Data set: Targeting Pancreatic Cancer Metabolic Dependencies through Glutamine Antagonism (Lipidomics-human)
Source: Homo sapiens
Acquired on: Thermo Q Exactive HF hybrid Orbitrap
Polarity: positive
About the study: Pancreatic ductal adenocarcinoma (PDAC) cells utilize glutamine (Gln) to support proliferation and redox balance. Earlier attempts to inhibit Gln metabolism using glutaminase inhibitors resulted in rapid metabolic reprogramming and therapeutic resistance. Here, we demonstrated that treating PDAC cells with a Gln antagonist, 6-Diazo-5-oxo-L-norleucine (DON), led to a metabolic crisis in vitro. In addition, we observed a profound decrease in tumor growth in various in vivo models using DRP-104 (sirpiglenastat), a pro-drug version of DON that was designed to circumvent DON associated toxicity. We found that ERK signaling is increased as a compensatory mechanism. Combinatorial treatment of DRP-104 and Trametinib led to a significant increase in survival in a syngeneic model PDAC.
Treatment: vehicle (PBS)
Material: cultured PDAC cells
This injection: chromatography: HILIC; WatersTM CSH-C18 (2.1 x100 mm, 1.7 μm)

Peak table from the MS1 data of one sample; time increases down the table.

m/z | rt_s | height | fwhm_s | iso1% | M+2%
185.0921 | 259 | 2.8e4 | 26 | - | -
306.2896 | 259 | 2.5e4 | 50 | - | -
192.0689 | 261 | 6.4e4 | 43 | - | -
73.0768 | 261 | 5.4e4 | 11 | - | -
101.0714 | 261 | 2.4e4 | 26 | - | -
123.0798 | 262 | 1.5e5 | 5 | 8 | -
202.1185 | 262 | 3.9e4 | 24 | - | -
145.0143 | 262 | 2.8e4 | 15 | - | -
89.0870 | 262 | 2.3e4 | 9 | - | -
312.3617 | 263 | 4.6e4 | 61 | 31 | -
77.7365 | 263 | 3.2e4 | 9 | - | -
77.7592 | 263 | 2.9e4 | 8 | - | -
90.0555 | 265 | 4.9e4 | 22 | - | -
113.0712 | 265 | 4.4e4 | 26 | - | -
143.0816 | 265 | 3.4e4 | 41 | - | -
146.0600 | 265 | 3.4e4 | 22 | - | -
124.0524 | 266 | 7.1e4 | 16 | - | -
125.1074 | 266 | 7.1e4 | 154 | - | -
121.5033 | 266 | 3.3e4 | 11 | - | -
150.0585 | 266 | 2.4e4 | 41 | - | -
80.0502 | 268 | 8.0e4 | 21 | - | -
121.4575 | 268 | 3.5e4 | 45 | - | -
79.0423 | 268 | 2.6e4 | 9 | - | -
121.4803 | 268 | 2.1e4 | 20 | - | -
123.0796 | 269 | 1.5e5 | 5 | - | -
119.0606 | 269 | 3.7e4 | 16 | - | -
121.5017 | 269 | 3.7e4 | 20 | - | -
127.0504 | 270 | 3.5e4 | 23 | - | -
121.5001 | 270 | 3.4e4 | 7 | - | -
124.0413 | 270 | 3.4e4 | 48 | - | -
77.7589 | 272 | 3.1e4 | 30 | - | -
77.7247 | 272 | 2.0e4 | 12 | - | -
102.0554 | 273 | 2.7e4 | 27 | - | -
242.2224 | 274 | 8.0e4 | 65 | - | -
167.0534 | 274 | 3.5e4 | 22 | - | -
230.1497 | 274 | 3.4e4 | 27 | - | -
112.0760 | 274 | 2.9e4 | 47 | - | -
142.1228 | 274 | 2.6e4 | 58 | - | -
97.0402 | 276 | 1.7e5 | 16 | - | -
172.0968 | 277 | 4.7e4 | 41 | - | -
120.0658 | 278 | 6.5e4 | 20 | - | -
139.0978 | 280 | 3.4e4 | 22 | - | -
85.0113 | 280 | 2.5e4 | 24 | - | -
265.9599 | 281 | 4.2e4 | 60 | - | -
168.0900 | 281 | 3.0e4 | 22 | - | -
107.0607 | 281 | 1.9e4 | 43 | - | -
263.0958 | 282 | 1.4e5 | 23 | 9 | -
280.2742 | 282 | 8.8e4 | 47 | 17 | -
161.0922 | 282 | 6.1e4 | 22 | - | -
109.0764 | 286 | 5.7e4 | 53 | - | -
126.0663 | 286 | 5.4e4 | 35 | - | -
157.1336 | 286 | 2.6e4 | 33 | - | -
170.1176 | 288 | 4.9e4 | 46 | - | -
250.0931 | 288 | 4.7e4 | 23 | - | -
84.0451 | 288 | 4.4e4 | 33 | - | -
138.0551 | 289 | 4.5e4 | 24 | - | -
69.0455 | 291 | 1.5e5 | 15 | - | -
344.9272 | 293 | 5.2e4 | 60 | - | -
202.2333 | 293 | 2.6e4 | 11 | - | -
139.0500 | 295 | 3.6e4 | 8 | - | -
159.0952 | 295 | 3.5e4 | 18 | - | -
74.0720 | 297 | 1.6e5 | 161 | - | -
102.0918 | 297 | 9.1e4 | 37 | - | -
346.9251 | 299 | 2.7e4 | 50 | - | -
246.1697 | 301 | 1.5e5 | 30 | - | -
140.0819 | 301 | 2.4e4 | 36 | - | -
202.2315 | 303 | 3.8e4 | 23 | - | -
145.0133 | 303 | 3.4e4 | 24 | - | -
87.0559 | 304 | 6.6e4 | 16 | - | -
121.0399 | 305 | 1.7e5 | 22 | 6 | -
139.0502 | 305 | 8.8e4 | 12 | - | -
256.2995 | 305 | 6.7e4 | 44 | - | -
77.7581 | 305 | 3.1e4 | 35 | - | -
144.9513 | 305 | 2.8e4 | 8 | - | -
202.1293 | 305 | 2.8e4 | 7 | - | -
230.0602 | 307 | 9.4e4 | 26 | - | -
252.1088 | 307 | 6.5e4 | 22 | - | -
121.5012 | 307 | 3.9e4 | 38 | - | -
121.4785 | 307 | 2.4e4 | 27 | - | -
170.0403 | 308 | 7.9e4 | 7 | - | -
170.1217 | 309 | 1.0e5 | 8 | - | -
196.0777 | 309 | 3.4e4 | 19 | - | -
145.0136 | 309 | 3.3e4 | 22 | - | -
121.4572 | 311 | 3.5e4 | 15 | - | -
124.0759 | 312 | 8.1e4 | 21 | - | -
121.4579 | 312 | 3.5e4 | 7 | - | -
274.0545 | 312 | 3.4e4 | 17 | - | -
171.0786 | 312 | 2.8e4 | 15 | - | -
186.9442 | 312 | 2.3e4 | 27 | - | -
134.0812 | 314 | 8.0e4 | 18 | - | -
116.0709 | 314 | 6.5e4 | 38 | - | -
183.1017 | 314 | 6.1e4 | 30 | - | -
146.0271 | 314 | 4.5e4 | 23 | - | -
273.0701 | 314 | 3.3e4 | 26 | - | -
106.0866 | 315 | 5.5e4 | 22 | - | -
275.0813 | 315 | 5.2e4 | 25 | - | -
170.1208 | 316 | 9.8e4 | 11 | - | -
77.7347 | 316 | 3.2e4 | 12 | - | -
121.4557 | 316 | 2.9e4 | 7 | - | -
121.4355 | 316 | 2.0e4 | 90 | - | -
170.0423 | 318 | 5.3e4 | 7 | - | -
124.0395 | 318 | 5.0e4 | 26 | - | -
193.0949 | 318 | 2.8e4 | 159 | - | -
212.1495 | 319 | 4.7e4 | 15 | - | -
122.0603 | 321 | 4.1e4 | 21 | - | -
137.0458 | 321 | 3.2e4 | 21 | - | -
154.0611 | 321 | 2.8e4 | 26 | - | -
77.7354 | 322 | 3.0e4 | 29 | - | -
229.1546 | 325 | 6.9e4 | 33 | - | -
225.9479 | 327 | 1.3e5 | 100 | - | -
254.1020 | 327 | 9.0e4 | 27 | - | -
206.0813 | 327 | 3.9e4 | 19 | - | -
251.9885 | 327 | 2.9e4 | 24 | - | -
144.9513 | 329 | 3.4e4 | 34 | - | -
288.0321 | 329 | 2.8e4 | 19 | - | -
232.0917 | 329 | 2.6e4 | 22 | - | -
286.9980 | 329 | 2.3e4 | 21 | - | -
211.9967 | 330 | 1.4e5 | 16 | - | -
208.0969 | 330 | 2.7e4 | 24 | - | -
261.1206 | 330 | 2.5e4 | 82 | - | -
85.0291 | 330 | 2.5e4 | 29 | - | -
232.2172 | 331 | 2.6e4 | 23 | - | -
241.0929 | 333 | 7.4e4 | 19 | - | -
77.7351 | 333 | 2.7e4 | 8 | - | -
136.0756 | 333 | 2.4e4 | 28 | - | -
240.1017 | 335 | 2.7e4 | 21 | - | -
75.0560 | 335 | 2.3e4 | 20 | - | -
121.9664 | 335 | 2.0e4 | 140 | - | -
236.0915 | 337 | 3.0e4 | 21 | - | -
232.2188 | 338 | 3.1e4 | 24 | - | -
295.2568 | 339 | 5.3e4 | 43 | - | -
245.0586 | 339 | 2.3e4 | 32 | - | -
198.0551 | 339 | 2.2e4 | 18 | - | -
103.9558 | 341 | 1.1e5 | 137 | - | -
302.9169 | 341 | 8.0e4 | 82 | - | -
121.4568 | 341 | 6.4e4 | 7 | - | -
121.5002 | 341 | 6.3e4 | 8 | - | -
144.9503 | 341 | 5.5e4 | 5 | - | -
105.9539 | 341 | 5.4e4 | 82 | - | -
198.0631 | 341 | 4.4e4 | 38 | - | -
77.7689 | 341 | 4.0e4 | 10 | - | -
217.1042 | 341 | 3.8e4 | 31 | - | -
77.7237 | 341 | 3.8e4 | 12 | - | -
121.5231 | 341 | 3.6e4 | 26 | - | -
232.0899 | 341 | 3.2e4 | 20 | - | -
121.4349 | 341 | 3.2e4 | 14 | - | -
146.9480 | 341 | 2.5e4 | 62 | - | -
173.0810 | 341 | 2.3e4 | 41 | - | -
422.1405 | 341 | 2.2e4 | 35 | - | -
237.9109 | 341 | 2.1e4 | 50 | - | -
122.0272 | 341 | 2.1e4 | 23 | - | -
190.0500 | 341 | 2.0e4 | 62 | - | -
77.7579 | 342 | 4.7e4 | 13 | - | -
77.7351 | 342 | 4.3e4 | 9 | - | -
152.0818 | 342 | 3.8e4 | 37 | - | -
89.0715 | 342 | 3.2e4 | 29 | - | -
105.0451 | 342 | 3.0e4 | 222 | - | -
244.1908 | 342 | 2.4e4 | 19 | - | -
370.3308 | 342 | 2.0e4 | 13 | - | -
100.0397 | 343 | 1.7e5 | 16 | - | -
230.1399 | 343 | 1.4e5 | 207 | - | -
202.9215 | 343 | 5.7e4 | 64 | - | -
137.9839 | 343 | 5.6e4 | 91 | - | -
121.4793 | 343 | 5.2e4 | 16 | - | -
77.7691 | 343 | 4.7e4 | 6 | - | -
117.0660 | 343 | 4.5e4 | 20 | - | -
77.7240 | 343 | 3.7e4 | 5 | - | -
186.9440 | 343 | 2.7e4 | 46 | - | -
140.0819 | 343 | 2.1e4 | 19 | - | -
284.1335 | 343 | 2.1e4 | 19 | - | -
124.1122 | 343 | 2.0e4 | 25 | - | -
155.0703 | 343 | 2.0e4 | 24 | - | -
136.0868 | 343 | 2.0e4 | 16 | - | -
131.0638 | 345 | 1.2e5 | 14 | - | -
233.9147 | 345 | 1.1e5 | 140 | - | -
282.1906 | 345 | 9.1e4 | 21 | - | -
121.5017 | 345 | 8.2e4 | 10 | - | -
85.0767 | 345 | 7.3e4 | 161 | - | -
121.4580 | 345 | 7.0e4 | 10 | - | -
77.7582 | 345 | 6.0e4 | 9 | - | -
269.1491 | 345 | 4.8e4 | 23 | - | -
144.9276 | 345 | 4.5e4 | 181 | - | -
304.9148 | 345 | 4.3e4 | 30 | - | -
268.2376 | 345 | 4.0e4 | 33 | - | -
128.0707 | 345 | 3.8e4 | 34 | - | -
101.1077 | 345 | 3.4e4 | 16 | - | -
123.0805 | 345 | 3.2e4 | 17 | - | -
257.1494 | 345 | 2.6e4 | 29 | - | -
79.0424 | 345 | 2.6e4 | 139 | - | -
382.3154 | 345 | 2.6e4 | 38 | - | -
305.9228 | 345 | 2.5e4 | 51 | - | -
347.2422 | 345 | 2.4e4 | 50 | - | -
120.1022 | 345 | 2.4e4 | 17 | - | -
189.1234 | 345 | 2.3e4 | 29 | - | -
147.0124 | 345 | 2.0e4 | 70 | - | -
486.0988 | 345 | 2.0e4 | 14 | - | -
180.1384 | 345 | 2.0e4 | 16 | - | -
120.0657 | 345 | 2.0e4 | 21 | - | -
105.1107 | 345 | 2.0e4 | 10 | - | -
77.7356 | 346 | 6.9e4 | 6 | - | -
